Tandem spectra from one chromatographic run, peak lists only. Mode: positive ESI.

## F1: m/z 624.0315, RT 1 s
624.0333; 2 | 622.0290; 100
558.0164; 4 | 541.0085; 2
540.0051; 10 | 477.9882; 4
475.9922; 2 | 455.9861; 1
415.9719; 1 | 413.9771; 1
393.9711; 2 | 351.9631; 1
331.9537; 1 | 289.9411; 1

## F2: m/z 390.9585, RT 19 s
389.2397; 13 | 346.9996; 13
322.9327; 15 | 301.9863; 12
281.0851; 14 | 254.9830; 15
240.9693; 16 | 228.1817; 14
226.9518; 14 | 222.9791; 12
191.0778; 15 | 186.9950; 29
174.0034; 11 | 172.9806; 100
172.1022; 14 | 164.9310; 12
160.9307; 15 | 132.0049; 16
107.9553; 16 | 104.9920; 76
101.9262; 12 | 90.9741; 12

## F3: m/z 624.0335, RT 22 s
624.0289; 3 | 622.0277; 100
559.0212; 1 | 558.0131; 5
541.0087; 2 | 540.0045; 13
478.9825; 1 | 477.9880; 8
475.9938; 4 | 457.9833; 2
455.9839; 4 | 415.9732; 3
413.9770; 3 | 393.9697; 4
371.9662; 1 | 353.9528; 1
351.9596; 3 | 331.9557; 2
291.9375; 1 | 289.9440; 3
269.9424; 1 | 247.9340; 1

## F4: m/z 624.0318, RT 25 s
624.0326; 2 | 622.0286; 100
558.0134; 5 | 541.0062; 2
540.0035; 12 | 478.9836; 1
477.9885; 4 | 475.9926; 3
455.9868; 3 | 415.9707; 2
413.9764; 1 | 393.9717; 3
351.9612; 1 | 331.9558; 2

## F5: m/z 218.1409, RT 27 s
201.1186; 23 | 199.1289; 11
188.0982; 9 | 185.0940; 11
184.0896; 13 | 171.0852; 12
161.0917; 12 | 160.0963; 17
159.1466; 7 | 159.0908; 100
158.0823; 13 | 157.0763; 11
157.0314; 13 | 156.9417; 11
154.0826; 11 | 151.1274; 5
147.0846; 8 | 143.0585; 13
132.9589; 7 | 131.0605; 26
119.0645; 16

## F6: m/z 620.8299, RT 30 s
558.0158; 27 | 541.0054; 11
540.0054; 100 | 478.9806; 7
477.9879; 28 | 475.9931; 17
457.9817; 6 | 455.9875; 20
415.9727; 15 | 413.9771; 15
395.9716; 5 | 393.9716; 18
353.9563; 5 | 351.9601; 13
333.9503; 4 | 331.9527; 10
329.9591; 4 | 290.9285; 6
289.9455; 6 | 288.9337; 4
269.9353; 4 | 245.9388; 4

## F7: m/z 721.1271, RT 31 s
624.0042; 9 | 623.0255; 17
622.1626; 13 | 622.0257; 100
500.9937; 10 | 494.0215; 10
488.0904; 10 | 462.9341; 10
452.0376; 9 | 345.9921; 10
336.0009; 9 | 333.0078; 12
331.0331; 10 | 324.9541; 10
293.0272; 10 | 280.8545; 10
278.9881; 10 | 269.0151; 10
254.9874; 11 | 233.0520; 9
186.9955; 19 | 104.9901; 12

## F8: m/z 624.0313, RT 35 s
624.0339; 3 | 622.0291; 100
558.0165; 5 | 541.0053; 2
540.0046; 13 | 477.9894; 5
475.9933; 3 | 455.9877; 2
415.9718; 2 | 413.9768; 2
393.9706; 4 | 373.9669; 1
351.9589; 1 | 331.9552; 2
289.9425; 1

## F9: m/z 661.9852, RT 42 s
622.8711; 11 | 622.0881; 20
622.0258; 100 | 609.0921; 11
600.9337; 13 | 519.9379; 11
502.0484; 15 | 460.9759; 12
445.0083; 10 | 432.9348; 13
414.9780; 11 | 376.8897; 13
370.9681; 12 | 365.0668; 13
351.9573; 15 | 331.9489; 14
330.9746; 13 | 292.9178; 13
289.9373; 11 | 241.9599; 13
214.9661; 15 | 119.0443; 12

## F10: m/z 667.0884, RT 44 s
624.0395; 4 | 623.0292; 18
622.0260; 100 | 621.8541; 3
558.0023; 5 | 539.9986; 11
478.9859; 4 | 477.9752; 4
455.9730; 3 | 393.9625; 3
384.1198; 3 | 331.9340; 2
314.0008; 2 | 311.9560; 3
304.9955; 5 | 262.9792; 2
254.9817; 3 | 248.9609; 2
240.9711; 3 | 172.9865; 2
140.9636; 2 | 90.9793; 3

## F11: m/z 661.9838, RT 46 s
622.0266; 100 | 601.6942; 9
547.9131; 12 | 540.0170; 18
516.8907; 9 | 488.8889; 11
477.9913; 13 | 437.0821; 13
382.1036; 10 | 340.9133; 10
329.2476; 11 | 327.3380; 11
302.9950; 10 | 288.9663; 10
246.9498; 10 | 241.0019; 11
226.9449; 9 | 172.9786; 10
168.8530; 14 | 158.9785; 14
140.9801; 12 | 107.9652; 10

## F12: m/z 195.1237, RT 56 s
193.0990; 2 | 152.0650; 2
151.1199; 1 | 148.1208; 2
147.0458; 2 | 142.9489; 2
133.0787; 1 | 133.0390; 2
132.9588; 2 | 132.0645; 12
131.0612; 100 | 127.1446; 2
112.9367; 1 | 107.9032; 1
105.0458; 2 | 104.0490; 20
99.9179; 1 | 98.9781; 2
87.9195; 1 | 84.9027; 1
79.0006; 2 | 52.0151; 2

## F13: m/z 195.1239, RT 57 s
179.1153; 8 | 177.1249; 12
151.1248; 11 | 149.8904; 7
139.0670; 11 | 137.1065; 10
133.9443; 9 | 133.0666; 9
132.9542; 9 | 132.0627; 20
131.0604; 100 | 121.0925; 9
120.0793; 13 | 113.8579; 10
110.0789; 9 | 109.0744; 10
105.0505; 10 | 104.0500; 20
99.0986; 9 | 96.0715; 11
69.0483; 10

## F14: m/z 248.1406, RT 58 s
248.1371; 38 | 233.1187; 16
229.0978; 16 | 214.0980; 13
202.1227; 17 | 201.1034; 22
188.1182; 17 | 187.0795; 12
185.0992; 10 | 175.1097; 100
174.1007; 36 | 161.0710; 16
160.1188; 10 | 160.0851; 25
154.0822; 10 | 145.0786; 17
134.0847; 11 | 133.0756; 17
130.0740; 14 | 123.1339; 9
120.0727; 10 | 100.0053; 10

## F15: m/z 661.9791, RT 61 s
622.0260; 100 | 503.1717; 11
499.9913; 9 | 491.0638; 11
481.0465; 10 | 477.9752; 12
472.8994; 11 | 463.8407; 10
436.9449; 9 | 433.9615; 11
415.9790; 9 | 414.0144; 9
391.8199; 9 | 383.1694; 9
352.9465; 10 | 267.9361; 11
266.0029; 11 | 262.9960; 10
208.0085; 11 | 202.1454; 8
175.0374; 10 | 91.8655; 13

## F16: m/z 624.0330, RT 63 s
624.0315; 2 | 622.0286; 100
558.0140; 5 | 541.0080; 1
540.0053; 11 | 478.9884; 1
477.9879; 5 | 475.9909; 3
455.9850; 3 | 415.9718; 2
413.9760; 2 | 393.9696; 3
353.9553; 1 | 351.9619; 1
331.9561; 2 | 289.9441; 1

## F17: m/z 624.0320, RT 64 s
624.0311; 2 | 622.0281; 100
558.0158; 4 | 541.0056; 2
540.0054; 12 | 477.9894; 5
475.9920; 3 | 457.9813; 1
455.9870; 3 | 415.9727; 2
413.9755; 2 | 393.9706; 3
351.9623; 2 | 331.9561; 2
289.9435; 1

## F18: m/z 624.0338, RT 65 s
624.0297; 3 | 622.0281; 100
558.0132; 4 | 541.0056; 1
540.0043; 11 | 477.9888; 5
475.9936; 3 | 455.9862; 2
415.9752; 2 | 413.9759; 2
393.9712; 3 | 331.9539; 2

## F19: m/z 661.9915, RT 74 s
622.0842; 25 | 622.0345; 100
619.0355; 13 | 601.7769; 12
590.8176; 16 | 527.6149; 10
527.0533; 12 | 523.8989; 16
517.9761; 10 | 481.8229; 10
467.7932; 10 | 397.0128; 12
396.9336; 10 | 393.9683; 14
375.0079; 10 | 370.8492; 10
348.9047; 11 | 320.1465; 11
262.9791; 12 | 254.9823; 9
212.9647; 12 | 167.0027; 10

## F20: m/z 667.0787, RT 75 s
625.0293; 3 | 624.0085; 5
623.0210; 15 | 622.1016; 7
622.0280; 100 | 621.5563; 5
621.4274; 4 | 558.0317; 4
557.9969; 4 | 539.9972; 11
510.9626; 3 | 496.0157; 4
482.8960; 4 | 477.9807; 3
455.9782; 5 | 416.7661; 4
416.4089; 3 | 412.8902; 3
371.9605; 4 | 335.0058; 4
266.9214; 3 | 128.9538; 3

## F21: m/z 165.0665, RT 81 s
120.0624; 12 | 119.0591; 67
110.0774; 8 | 109.0757; 80
109.0112; 9 | 108.9531; 7
108.0661; 15 | 93.0556; 14
92.0473; 100

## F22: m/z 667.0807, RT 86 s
624.8876; 4 | 624.0335; 7
623.0259; 17 | 622.1199; 5
622.0248; 100 | 614.5763; 4
602.0261; 4 | 569.9037; 4
544.9384; 4 | 540.0012; 8
494.7900; 5 | 478.9942; 4
477.9940; 12 | 475.9983; 4
420.9703; 9 | 393.9740; 7
392.9229; 5 | 373.9615; 5
285.9490; 4 | 250.1695; 4
230.9678; 4 | 162.0268; 5

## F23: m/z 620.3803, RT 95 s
558.0159; 28 | 541.0061; 12
540.0047; 100 | 478.9765; 7
477.9879; 40 | 475.9926; 23
457.9831; 9 | 455.9862; 23
415.9718; 17 | 413.9757; 14
395.9708; 5 | 393.9719; 23
373.9676; 6 | 351.9591; 8
333.9549; 5 | 331.9539; 10
329.9561; 8 | 309.9532; 7
291.9397; 10 | 290.9239; 6
289.9425; 9 | 287.9483; 8

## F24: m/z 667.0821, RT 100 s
624.0271; 7 | 623.7639; 4
623.1185; 3 | 623.0265; 29
622.0274; 100 | 621.8930; 4
621.1990; 3 | 558.0126; 4
556.8857; 3 | 541.0060; 4
540.0109; 10 | 498.9825; 4
476.0158; 4 | 455.9960; 4
416.0070; 3 | 369.0475; 3
334.9182; 4 | 330.9973; 4
325.9576; 3 | 248.9754; 3
217.0818; 4 | 170.9601; 4

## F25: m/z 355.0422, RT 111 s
266.1357; 6 | 245.1249; 7
235.9839; 10 | 228.1476; 6
227.1455; 9 | 225.1479; 11
223.0968; 8 | 197.0128; 11
196.8510; 7 | 191.0466; 13
190.0167; 10 | 189.0151; 100
184.0671; 7 | 172.9759; 7
157.0960; 8 | 128.9695; 5
116.9253; 10 | 72.9947; 10
46.9959; 9

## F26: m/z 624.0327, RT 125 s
624.0326; 2 | 622.0284; 100
558.0151; 4 | 541.0055; 2
540.0055; 13 | 477.9885; 5
475.9922; 3 | 455.9859; 2
415.9731; 2 | 413.9763; 1
393.9703; 2 | 351.9582; 1
331.9567; 2

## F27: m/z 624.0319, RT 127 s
624.0308; 2 | 622.0288; 100
558.0151; 4 | 541.0076; 2
540.0046; 11 | 477.9872; 4
475.9952; 2 | 457.9821; 1
455.9841; 2 | 415.9720; 2
413.9785; 2 | 393.9705; 3

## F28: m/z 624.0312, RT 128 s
624.0325; 2 | 622.0286; 100
558.0146; 4 | 541.0064; 1
540.0052; 11 | 477.9879; 5
475.9915; 3 | 455.9868; 2
415.9736; 2 | 413.9767; 2
393.9726; 2 | 351.9615; 1
331.9550; 2 | 289.9443; 1

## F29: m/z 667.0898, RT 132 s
624.0672; 4 | 624.0204; 5
623.0297; 22 | 622.8210; 4
622.6721; 4 | 622.0280; 100
620.2926; 4 | 558.0084; 4
540.0028; 10 | 518.9540; 4
497.8019; 4 | 494.1529; 6
478.9942; 4 | 476.0026; 4
466.9677; 5 | 460.8731; 4
413.9677; 5 | 398.7938; 5
390.9739; 4 | 368.0093; 4
290.9330; 5 | 289.9439; 4

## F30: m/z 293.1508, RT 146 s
275.1644; 13 | 262.1187; 12
257.1524; 19 | 257.1269; 18
232.9755; 17 | 229.0857; 10
219.1022; 12 | 211.1259; 11
203.1161; 13 | 201.1022; 100
191.9658; 15 | 188.9908; 11
187.0902; 12 | 179.0461; 11
174.1094; 16 | 173.9501; 12
173.1083; 79 | 159.0912; 15
132.0686; 13 | 131.0565; 12
125.0987; 10 | 76.0417; 12

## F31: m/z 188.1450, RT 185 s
188.1438; 100 | 161.1270; 6
160.1155; 16 | 158.0947; 5
156.0785; 6 | 149.1076; 5
147.1046; 9 | 146.0940; 6
146.0686; 5 | 145.0729; 7
144.0806; 5 | 142.1248; 5
135.9773; 5 | 132.0770; 6
132.0589; 5 | 131.0807; 7
130.9692; 7 | 126.9945; 5
123.1097; 4 | 112.9558; 7
111.0785; 4 | 106.0788; 5

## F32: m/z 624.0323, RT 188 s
624.0323; 3 | 622.0292; 100
559.0172; 1 | 558.0183; 5
541.0078; 3 | 540.0052; 13
477.9888; 6 | 475.9934; 3
455.9867; 2 | 415.9687; 2
413.9769; 2 | 393.9730; 4
351.9561; 2 | 331.9522; 2
289.9460; 1

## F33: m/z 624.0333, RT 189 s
624.0359; 3 | 622.0289; 100
558.0155; 4 | 541.0084; 3
540.0059; 12 | 477.9889; 6
475.9933; 3 | 457.9829; 1
455.9911; 2 | 415.9739; 1
413.9766; 2 | 393.9713; 3
351.9581; 2 | 331.9556; 1
291.9373; 1 | 289.9441; 1
274.9346; 1

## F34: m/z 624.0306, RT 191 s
624.0318; 3 | 622.0286; 100
558.0140; 5 | 541.0115; 1
540.0049; 11 | 477.9897; 5
475.9926; 3 | 455.9841; 2
415.9724; 2 | 413.9754; 2
393.9713; 2 | 351.9633; 1
331.9553; 1

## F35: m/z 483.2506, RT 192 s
464.2047; 7 | 378.1954; 7
313.1603; 9 | 289.1860; 7
274.2069; 7 | 274.1656; 27
273.1606; 100 | 256.1488; 15
255.1502; 54 | 236.1044; 8
213.1356; 11 | 212.1001; 15
211.0993; 25 | 202.2471; 7
202.0379; 7 | 189.0921; 7
186.1342; 7 | 145.0745; 11
132.0683; 6 | 123.0766; 7
121.0444; 7 | 104.9927; 8

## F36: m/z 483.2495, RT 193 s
468.1764; 12 | 422.1461; 12
374.1499; 13 | 289.8527; 13
287.0227; 13 | 274.1685; 18
273.1617; 100 | 271.0897; 12
269.0897; 13 | 263.1463; 12
257.1622; 13 | 256.1522; 18
255.1512; 83 | 238.1427; 15
212.1029; 30 | 211.1006; 38
206.0601; 12 | 184.0889; 13
164.9203; 15 | 147.0604; 12
133.0782; 15 | 123.0768; 12

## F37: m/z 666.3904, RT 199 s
649.4152; 8 | 649.3560; 9
649.3400; 9 | 623.0331; 24
622.0286; 100 | 557.4263; 9
539.9948; 12 | 462.9847; 8
458.9885; 12 | 455.2090; 12
409.1975; 8 | 377.2990; 9
371.2784; 10 | 336.1681; 10
331.1833; 9 | 243.1677; 9
243.1195; 12 | 179.0649; 10
173.0990; 16 | 155.0697; 16
133.0833; 21 | 89.0869; 10

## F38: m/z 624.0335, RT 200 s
624.0330; 3 | 622.0282; 100
558.0147; 4 | 541.0028; 1
540.0048; 11 | 477.9891; 5
475.9904; 2 | 457.9841; 1
455.9905; 2 | 415.9710; 3
413.9763; 2 | 393.9725; 2
351.9588; 1 | 331.9537; 2
289.9452; 1 | 125.9915; 1

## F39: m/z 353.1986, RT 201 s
337.1955; 11 | 337.1603; 7
243.1521; 9 | 238.1272; 8
236.1049; 10 | 235.0999; 11
233.0006; 7 | 222.0851; 7
212.1030; 38 | 211.0994; 100
210.0785; 8 | 187.0305; 6
184.0915; 10 | 183.0917; 8
172.1140; 6 | 163.1094; 6
154.9847; 7 | 143.1051; 10
137.0925; 7 | 132.0683; 6
131.0576; 7 | 125.0939; 13

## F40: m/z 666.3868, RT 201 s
649.3692; 20 | 631.3295; 9
623.0349; 11 | 622.0247; 100
621.2292; 12 | 540.0055; 14
376.2027; 10 | 327.9571; 9
327.2018; 9 | 283.1781; 12
261.1314; 10 | 245.1250; 9
243.1208; 10 | 232.9878; 10
225.1152; 9 | 200.1064; 9
199.0973; 12 | 181.0848; 10
155.0729; 24 | 153.0622; 9
133.0857; 20 | 109.0651; 9

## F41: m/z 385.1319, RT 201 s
385.1335; 65 | 370.1128; 15
367.1171; 9 | 340.0938; 11
339.1019; 8 | 327.0862; 8
325.0720; 15 | 313.1086; 12
312.1097; 30 | 308.0731; 11
307.1227; 9 | 306.0695; 7
288.1051; 7 | 283.2150; 8
278.1313; 8 | 272.1907; 7
268.0754; 40 | 267.0696; 100
251.1158; 12 | 235.0969; 10
217.0473; 22 | 211.0301; 10

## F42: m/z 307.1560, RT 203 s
307.1544; 100 | 291.1381; 9
289.1438; 19 | 272.1152; 8
271.9545; 7 | 250.1181; 6
249.1136; 8 | 248.1030; 20
247.0935; 9 | 236.1412; 9
236.1044; 41 | 235.0981; 21
234.0952; 8 | 221.0818; 9
211.0986; 12 | 199.1203; 6
181.0526; 6 | 169.0804; 7
165.0835; 6 | 145.0827; 7
95.0664; 7 | 58.0075; 7

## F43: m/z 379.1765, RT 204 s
379.1766; 100 | 377.2115; 4
364.1538; 10 | 363.1675; 5
359.2267; 4 | 358.2203; 5
277.1504; 4 | 251.1313; 5
248.1040; 5 | 237.1098; 18
236.1062; 98 | 235.0982; 18
234.0903; 10 | 221.0885; 11
212.1001; 12 | 211.0987; 50
184.0887; 4 | 169.0852; 7
145.1063; 5 | 141.0911; 7
119.0572; 4 | 109.0638; 4

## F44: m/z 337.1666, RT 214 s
337.1683; 65 | 331.1812; 6
323.1452; 8 | 322.1423; 15
302.1287; 10 | 286.9117; 5
276.1461; 20 | 248.1042; 6
247.1027; 8 | 246.1073; 7
237.1073; 26 | 236.1076; 100
235.0983; 31 | 222.0926; 6
221.0845; 10 | 214.1507; 9
195.0754; 5 | 166.0868; 6
159.1066; 6 | 140.1009; 6
130.1616; 5 | 114.0895; 6

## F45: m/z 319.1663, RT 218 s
319.1634; 36 | 303.1515; 6
297.1977; 6 | 292.1636; 9
288.1435; 15 | 287.1384; 48
259.1432; 35 | 255.1152; 19
228.1242; 17 | 227.1188; 95
209.1056; 6 | 200.1261; 39
199.1231; 100 | 173.1095; 6
171.0928; 10 | 161.0942; 8
159.0889; 6 | 157.0751; 11
145.0489; 6 | 132.0686; 17
131.0593; 12 | 123.0814; 6

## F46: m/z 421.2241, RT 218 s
421.2235; 100 | 406.1985; 20
403.2164; 8 | 362.1510; 6
268.9918; 7 | 263.1309; 12
251.1366; 11 | 237.1111; 25
236.1066; 64 | 234.0953; 10
213.1061; 11 | 212.0988; 16
211.1006; 80 | 210.9933; 7
193.1212; 6 | 169.1244; 16
151.1165; 7 | 150.0171; 7
149.0224; 9 | 111.0797; 7
99.0406; 10 | 95.0473; 6

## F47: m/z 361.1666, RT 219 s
361.1703; 57 | 313.0352; 20
296.2231; 21 | 263.1314; 37
261.1059; 24 | 249.1138; 20
247.1083; 31 | 246.1162; 21
240.1168; 19 | 238.1089; 34
237.1060; 45 | 236.1061; 100
235.1066; 48 | 234.1022; 37
224.1081; 21 | 223.1044; 30
209.0941; 24 | 178.0525; 21
132.0730; 19 | 107.1197; 19
95.0645; 24 | 91.0573; 23

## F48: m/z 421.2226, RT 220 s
421.2269; 78 | 406.1992; 10
401.2104; 10 | 375.2471; 9
277.1474; 11 | 276.1401; 9
251.1288; 30 | 237.1068; 20
236.1078; 100 | 235.0970; 16
234.9072; 9 | 234.0977; 10
222.9635; 9 | 219.0790; 9
211.0985; 41 | 185.0940; 10
171.1242; 10 | 169.1202; 10
153.0910; 10 | 145.0514; 9
107.0868; 9 | 95.0512; 9

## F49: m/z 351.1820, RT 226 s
351.1812; 71 | 349.1663; 11
338.1652; 6 | 337.1591; 7
336.1595; 31 | 333.1741; 6
304.1649; 12 | 303.1609; 14
288.1489; 6 | 275.1267; 6
248.1042; 10 | 238.1273; 5
237.1101; 18 | 236.1070; 100
235.0978; 26 | 221.0851; 16
211.0956; 7 | 207.0861; 10
197.7729; 5 | 186.1044; 6
179.1207; 6 | 159.1164; 6

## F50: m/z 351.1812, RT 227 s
351.1812; 40 | 349.1606; 6
337.1585; 7 | 336.1543; 5
318.2243; 5 | 303.1618; 11
257.1558; 5 | 247.1071; 6
238.0813; 5 | 237.1123; 17
236.1081; 100 | 235.0981; 11
234.8279; 5 | 221.0830; 9
211.0915; 5 | 203.0965; 5
194.0711; 5 | 187.1002; 7
160.0761; 6 | 132.0707; 6
131.0557; 5 | 49.9702; 5

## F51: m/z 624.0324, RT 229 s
624.0345; 2 | 622.0290; 100
558.0173; 5 | 541.0073; 2
540.0049; 15 | 477.9895; 6
475.9938; 3 | 455.9867; 3
415.9724; 2 | 413.9784; 3
393.9714; 2 | 351.9640; 2
331.9552; 2 | 291.9376; 1
290.9297; 1 | 289.9437; 1
287.9515; 1

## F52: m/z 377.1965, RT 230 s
377.1964; 100 | 362.1798; 14
357.1524; 11 | 334.2137; 10
304.1715; 14 | 303.1579; 12
293.0711; 11 | 275.1582; 11
264.1287; 15 | 263.1327; 26
251.1303; 21 | 250.1385; 15
248.1057; 11 | 237.1893; 13
237.1107; 29 | 236.1071; 69
235.0979; 29 | 221.0775; 18
211.1037; 24 | 189.1059; 11
113.0594; 10 | 109.0611; 10

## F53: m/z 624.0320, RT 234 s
624.0382; 3 | 622.0280; 100
558.0163; 3 | 541.0062; 2
540.0054; 12 | 478.9852; 1
477.9896; 4 | 475.9950; 2
457.9803; 1 | 455.9882; 2
415.9692; 1 | 413.9770; 2
393.9705; 2 | 371.9683; 1
351.9636; 1 | 331.9533; 2
269.9400; 1

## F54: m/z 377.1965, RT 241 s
377.1977; 100 | 375.2163; 10
361.2435; 10 | 361.1906; 12
360.1973; 13 | 328.1879; 9
265.9771; 10 | 257.1081; 10
250.0847; 11 | 247.1093; 12
239.0427; 9 | 237.1080; 19
236.8557; 12 | 236.1082; 58
235.0995; 29 | 213.1130; 10
203.0314; 14 | 173.2037; 10
161.0311; 10 | 155.0764; 9
130.1626; 9 | 96.0833; 9

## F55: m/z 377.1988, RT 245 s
377.1980; 60 | 375.1699; 6
363.1658; 5 | 359.1908; 5
255.2294; 5 | 250.1220; 6
237.1099; 19 | 236.1052; 100
235.0994; 24 | 234.1006; 12
233.0911; 10 | 221.0863; 8
217.0879; 5 | 209.0981; 25
196.0819; 7 | 193.0751; 6
168.1741; 7 | 145.1016; 6
138.9545; 6 | 127.0752; 6
95.0800; 6 | 87.1010; 6

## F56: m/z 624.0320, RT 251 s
624.0308; 3 | 622.0287; 100
558.0163; 4 | 541.0098; 2
540.0047; 11 | 477.9890; 5
475.9928; 2 | 455.9888; 2
415.9727; 1 | 413.9767; 2
393.9742; 3 | 351.9594; 1
331.9506; 1 | 289.9411; 1

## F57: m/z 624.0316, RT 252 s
624.0363; 2 | 622.0281; 100
558.0145; 4 | 541.0072; 2
540.0067; 11 | 477.9900; 5
475.9928; 3 | 457.9856; 1
455.9876; 3 | 415.9710; 2
413.9764; 2 | 393.9709; 2
351.9594; 1 | 331.9555; 1
290.9341; 1 | 289.9464; 1

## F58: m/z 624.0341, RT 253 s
624.0300; 2 | 622.0288; 100
558.0161; 4 | 541.0048; 1
540.0043; 10 | 477.9897; 5
475.9914; 2 | 457.9815; 1
455.9865; 3 | 415.9727; 2
413.9769; 2 | 393.9701; 3
373.9639; 2 | 331.9557; 1
290.9284; 1 | 289.9436; 1

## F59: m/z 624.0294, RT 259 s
624.0327; 2 | 622.0292; 100
558.0136; 5 | 541.0023; 2
540.0059; 17 | 477.9888; 5
475.9933; 4 | 457.9819; 1
455.9868; 3 | 415.9703; 3
413.9781; 2 | 393.9702; 5
373.9644; 2 | 351.9614; 1
331.9561; 3 | 311.9514; 1
290.9274; 1 | 269.9351; 1
125.9911; 1

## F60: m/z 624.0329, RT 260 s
624.0284; 2 | 622.0284; 100
558.0161; 6 | 541.0092; 3
540.0049; 15 | 478.9933; 1
477.9902; 7 | 475.9914; 3
457.9808; 1 | 456.9847; 1
455.9878; 4 | 415.9742; 3
414.9676; 1 | 413.9759; 3
393.9719; 3 | 352.9417; 1
351.9601; 2 | 331.9541; 2
289.9440; 2 | 287.9453; 1
269.9425; 1

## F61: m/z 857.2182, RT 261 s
709.9477; 2 | 653.3193; 2
644.3691; 3 | 623.0256; 5
622.0270; 21 | 558.0325; 2
533.1155; 3 | 485.3700; 2
452.2064; 2 | 241.0824; 3
221.1768; 3 | 220.1805; 20
219.1752; 100 | 219.0379; 2
203.1533; 4 | 176.7812; 3
170.8123; 2 | 161.1397; 3
132.9291; 3 | 103.0753; 2
101.0582; 3 | 54.0280; 2

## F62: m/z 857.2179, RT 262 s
816.8599; 5 | 737.3236; 6
645.0204; 6 | 636.7144; 5
624.0185; 5 | 623.0320; 13
622.0234; 23 | 619.4866; 5
540.0386; 6 | 535.0226; 5
533.7953; 5 | 392.9586; 6
300.1327; 5 | 257.9602; 4
243.0563; 5 | 235.1545; 5
220.1796; 19 | 219.1751; 100
203.1363; 5 | 173.1096; 5
91.0535; 6 | 76.0123; 5

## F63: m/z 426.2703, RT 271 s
406.2626; 7 | 391.2249; 8
363.8977; 7 | 351.2788; 8
313.2007; 6 | 304.1767; 12
266.9250; 8 | 263.1277; 7
259.1605; 7 | 232.8515; 6
223.1595; 8 | 216.1266; 13
215.1295; 100 | 198.1256; 10
197.1149; 8 | 189.0622; 6
156.1431; 8 | 135.0959; 6
132.0707; 6 | 125.0947; 7
117.0566; 6 | 99.0393; 6

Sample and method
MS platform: impact
Extract: carbon solid-phase filter
Material: sea surface water
Method: injection 20 uL
Dataset: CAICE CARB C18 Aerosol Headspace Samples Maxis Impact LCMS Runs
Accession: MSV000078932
